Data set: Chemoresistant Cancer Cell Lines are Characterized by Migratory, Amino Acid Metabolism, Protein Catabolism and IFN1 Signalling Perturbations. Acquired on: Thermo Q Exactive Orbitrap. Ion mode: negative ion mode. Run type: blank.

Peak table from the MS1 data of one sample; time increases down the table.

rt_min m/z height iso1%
20.15 203.8661 1.1e5 -
20.18 89.0242 6.5e5 -
20.20 318.8212 1.3e5 -
20.23 326.8509 1.8e5 -
20.23 119.9430 1.1e5 -
20.26 204.9129 5.7e5 -
20.26 238.8881 1.4e5 -
20.26 165.0190 1.2e5 -
20.31 218.7927 6.0e5 -
20.31 338.6520 1.3e5 -
20.32 244.9053 2.4e5 -
20.34 314.6939 3.8e5 -
20.34 428.5598 1.9e5 -
20.35 316.6914 2.1e5 -
20.35 205.7981 1.3e5 -
20.37 205.8582 1.2e5 -
20.38 310.8771 1.4e5 -
20.40 302.8474 1.3e5 -
20.41 140.9169 1.1e5 -
20.41 115.0034 1.1e5 -
20.43 192.8787 2.9e5 -
20.43 194.8765 2.1e5 -
20.43 310.6982 1.9e5 -
20.43 236.8748 1.2e5 -
20.47 196.8317 2.6e5 -
20.47 430.5577 2.6e5 -
20.47 434.5530 1.4e5 -
20.49 161.8843 2.7e5 -
20.49 172.9575 2.2e5 -
20.49 96.9599 1.6e5 -
20.49 198.8294 1.1e5 -
20.51 336.6545 5.2e5 -
20.51 528.4558 4.7e5 -
20.51 432.5551 2.4e5 -
20.52 328.6642 7.6e5 -
20.52 530.4533 5.9e5 -
20.52 532.4509 4.4e5 -
20.52 526.4583 2.9e5 -
20.52 194.8338 2.4e5 -
20.52 166.9571 2.3e5 -
20.52 534.4485 2.3e5 -
20.52 141.9493 1.5e5 -
20.52 141.9204 1.3e5 -
20.54 312.6962 3.9e5 -
20.54 159.8865 3.6e5 -
20.54 206.9495 1.2e5 -
20.55 188.9390 2.7e5 -
20.55 122.9673 2.3e5 -
20.57 96.9694 7.6e5 -
20.57 184.9676 2.8e5 -
20.60 139.9505 2.0e5 18
20.60 228.9314 1.8e5 -
20.60 205.8162 1.1e5 -
20.65 90.9711 5.0e5 -
20.68 262.9067 1.3e5 -
20.69 137.9537 3.5e5 -
20.69 220.9018 2.8e5 -
20.69 259.7825 1.0e5 -
20.74 162.9598 2.2e5 -
20.80 286.8734 1.5e5 -
20.80 198.9197 1.3e5 -
20.80 224.8975 1.2e5 -
20.82 222.8986 1.6e5 -
20.83 205.8117 1.1e5 -
20.88 156.9428 4.5e5 -
20.88 222.9146 2.2e5 -
20.91 89.0242 6.8e5 6
21.05 98.9336 4.1e5 -
21.14 96.9354 7.9e5 -
21.17 89.0246 6.6e5 -
21.21 90.9711 5.2e5 -
21.21 224.9155 1.5e5 -
21.22 96.9270 1.3e5 -
21.24 89.0242 7.0e5 -
21.33 89.0242 7.0e5 -
21.33 154.9302 1.2e5 -
21.39 96.9600 1.1e5 -
21.42 89.0243 7.3e5 -
21.42 96.9270 1.3e5 -
21.44 90.9711 4.9e5 -
21.47 96.9270 1.3e5 -
21.61 96.9354 6.3e5 -
21.61 216.8855 1.5e5 -
21.66 89.0242 7.4e5 -
21.72 90.9711 5.0e5 -
21.83 96.9354 5.1e5 -
21.83 90.9711 4.9e5 -
21.85 118.9513 1.5e5 -
21.88 91.0398 1.0e5 -
21.89 105.9356 7.6e5 -
21.94 89.0242 7.4e5 -
21.97 90.9711 4.9e5 -
22.04 238.9101 1.1e5 -
22.05 94.9928 1.6e5 -
22.07 216.9278 2.1e5 -
22.08 174.9467 1.5e5 -
22.11 94.9927 1.5e5 -
22.15 176.8933 2.0e5 -
22.16 152.9269 2.2e5 -
22.19 180.9515 1.6e5 -
22.21 89.0246 6.8e5 -
22.21 178.8903 1.2e5 -
22.24 89.0242 7.4e5 -
22.27 105.9356 7.4e5 -
22.29 191.0194 2.7e5 -
22.32 94.9927 2.3e5 -
22.33 136.9618 1.3e5 -
22.37 158.9438 2.6e5 -
22.37 194.9458 2.3e5 -
22.48 89.0242 8.0e5 -
22.51 96.9354 4.5e5 -
22.54 192.9195 1.8e5 -
22.55 89.0242 7.6e5 -
22.59 94.9928 2.7e5 -
22.66 96.9354 4.3e5 -
22.68 100.9854 8.4e5 -
22.78 90.9711 4.9e5 -
22.82 94.9928 3.2e5 -
22.93 105.9356 6.8e5 -
22.98 90.9711 5.2e5 -
23.11 96.9354 4.5e5 -
23.27 89.0242 8.7e5 -
23.27 94.9928 4.0e5 -
23.33 105.9356 6.5e5 -
23.35 312.6963 1.5e5 -
23.72 105.9356 6.7e5 -
23.79 528.4559 1.8e5 -
23.79 430.5576 1.2e5 -
23.80 334.6570 6.0e5 -
23.80 328.6642 3.5e5 -
23.80 336.6545 2.5e5 -
23.80 530.4533 1.9e5 -
23.80 91.0398 1.2e5 -
23.90 526.4583 1.0e5 -
24.10 90.9711 5.7e5 -
24.23 91.0398 1.4e5 -
24.24 330.6618 8.7e5 -
24.55 532.4510 1.4e5 -
24.58 105.9356 5.5e5 -
24.64 105.9357 5.4e5 -
24.74 96.9353 3.3e5 -
24.96 90.9711 6.4e5 -
24.96 100.9854 6.2e5 -
25.07 105.9357 5.0e5 -
25.15 96.9271 1.2e5 -
25.31 96.9271 1.3e5 -
25.45 90.9711 6.6e5 -
25.69 90.9711 7.0e5 -
25.75 96.9353 2.8e5 -
26.01 118.9333 6.7e5 -
26.01 105.9356 5.0e5 -
26.10 91.0398 1.3e5 -
26.21 98.9335 1.5e5 -
26.25 117.9357 1.5e5 -
26.31 128.0351 2.3e5 -
26.39 90.9711 8.1e5 -
26.48 190.9026 1.1e5 21
26.56 188.9057 1.8e5 -
26.66 134.9609 2.3e5 -
26.91 139.9174 1.9e5 -
26.98 261.1369 1.0e5 -
26.99 112.9853 2.9e5 -
26.99 98.9666 2.5e5 -
26.99 474.6281 1.9e5 -
26.99 152.8669 1.4e5 -
26.99 233.9239 1.1e5 -
27.01 154.9471 8.4e5 -
27.01 227.7930 8.2e5 -
27.01 197.8518 7.4e5 -
27.01 195.8548 6.2e5 -
27.01 176.8253 5.8e5 -
27.01 232.9243 5.8e5 -
27.01 218.8277 5.7e5 -
27.01 383.6971 5.2e5 -
27.01 492.5933 5.1e5 -
27.01 199.8495 5.0e5 -
27.01 385.6948 4.6e5 -
27.01 173.9571 4.3e5 -
27.01 235.9532 4.1e5 -
27.01 310.9011 3.3e5 -
27.01 494.5910 3.2e5 -
27.01 318.7237 2.8e5 -
27.01 381.6989 2.5e5 -
27.01 294.1788 2.5e5 -
27.01 209.9336 2.4e5 -
27.01 387.6931 2.3e5 -
27.01 194.9393 2.3e5 -
27.01 288.9084 2.3e5 -
27.01 201.8470 1.9e5 -
27.01 472.6296 1.8e5 -
27.01 216.7803 1.3e5 -
27.01 130.9569 1.2e5 -
27.01 114.0194 1.2e5 -
27.01 175.8274 1.2e5 -
27.01 150.9378 1.1e5 -
27.01 198.8647 1.1e5 -
27.02 399.6649 6.7e5 -
27.02 173.8294 5.3e5 -
27.02 286.9115 5.0e5 -
27.02 484.8786 4.0e5 25
